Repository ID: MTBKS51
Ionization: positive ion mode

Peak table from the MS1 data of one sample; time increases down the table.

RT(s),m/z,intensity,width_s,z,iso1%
56,377.049,7.8e1,3,-,-
56,141.020,7.7e1,3,-,-
56,1006.238,7.4e1,2,-,-
56,651.238,7.2e1,2,-,-
56,115.040,6.6e1,3,-,-
56,157.014,5.8e1,21,-,-
56,129.019,5.5e1,5,-,-
56,418.156,4.8e1,3,-,-
56,339.084,4.5e1,4,-,-
56,109.029,3.7e1,7,-,-
56,449.164,3.5e1,3,-,-
57,265.017,8.0e1,7,-,-
57,249.040,6.0e1,5,-,-
57,143.035,5.2e1,6,-,-
57,558.087,4.9e1,3,-,-
57,741.169,3.6e1,3,-,-
57,455.124,1.2e2,4,-,-
57,495.018,6.9e1,6,-,-
57,282.052,4.2e1,4,-,-
58,131.092,5.3e1,2,-,-
58,641.084,3.3e1,3,-,-
59,174.889,3.2e1,3,-,-
59,396.030,3.3e1,7,-,-
60,230.991,7.4e1,12,-,-
60,115.042,4.7e1,6,-,-
60,531.055,3.1e1,2,-,-
61,230.996,8.7e1,5,-,-
61,778.071,3.2e1,6,-,-
62,756.084,7.8e1,9,-,-
63,758.082,3.5e1,3,-,-
63,141.960,7.2e1,6,-,-
63,622.030,3.5e1,6,-,-
67,277.027,6.2e1,4,-,-
67,319.042,5.7e1,7,-,-
68,622.014,3.7e1,5,-,-
69,413.965,4.3e1,8,-,-
69,437.953,3.9e1,12,-,-
69,336.001,3.5e1,5,-,-
70,397.997,4.3e1,7,-,-
70,320.042,6.8e1,8,-,-
71,360.040,5.3e1,9,-,-
72,620.002,7.1e1,12,1,27
72,340.081,4.9e1,3,-,-
72,233.059,3.7e1,6,-,-
72,435.957,8.4e1,9,-,-
72,310.088,8.3e1,6,-,-
73,677.078,5.3e1,6,-,-
73,304.040,6.4e1,7,-,-
73,113.965,4.7e1,21,-,-
73,177.042,4.0e1,4,-,-
73,141.016,3.8e1,5,-,-
74,576.011,4.6e1,6,-,-
74,302.063,3.3e1,3,-,-
75,141.960,9.5e1,15,-,-
75,319.043,5.0e1,7,-,-
75,147.077,3.5e1,7,-,-
76,360.047,4.7e1,3,-,-
77,182.031,7.8e1,2,-,-
78,277.032,8.8e1,5,-,-
78,356.154,4.6e1,2,-,-
78,337.091,4.2e1,3,-,-
78,711.085,4.0e1,3,-,-
78,119.036,3.3e1,11,-,-
79,131.091,1.0e2,3,-,-
79,712.098,6.1e1,3,-,-
79,652.034,4.9e1,4,-,-
79,320.042,5.5e1,9,-,-
79,115.038,5.3e1,4,-,-
80,124.040,6.6e1,3,-,-
81,413.968,6.0e1,8,-,-
81,692.040,3.8e1,12,-,-
81,336.006,4.5e1,6,-,-
81,281.086,4.1e1,6,-,-
82,576.019,5.8e1,3,-,-
82,397.995,5.5e1,12,-,-
82,113.965,5.0e1,17,-,-
82,663.090,4.7e1,4,-,-
82,319.048,4.1e1,3,-,-
82,412.962,3.9e1,8,-,-
83,158.961,4.0e1,4,-,-
84,1080.101,4.9e1,4,1,63
84,335.007,3.7e1,3,-,-
84,319.043,3.7e1,4,-,-
86,721.043,6.0e1,7,1,41
86,816.179,3.3e1,6,1,42
86,104.053,3.2e1,6,-,-
87,133.033,7.8e1,7,-,-
87,721.054,6.7e1,7,1,40
87,1079.081,4.8e1,7,-,-
87,346.051,3.7e1,4,-,-
88,162.023,8.5e1,8,1,14
88,141.960,8.9e1,16,-,-
88,340.082,8.0e1,7,-,-
88,1082.101,3.9e1,3,-,-
89,1080.081,7.7e1,7,-,-
89,311.097,4.6e1,2,-,-
89,1082.087,3.7e1,4,-,-
89,233.060,1.1e2,8,-,-
89,308.521,4.2e1,5,-,-
90,158.963,4.7e1,15,-,-
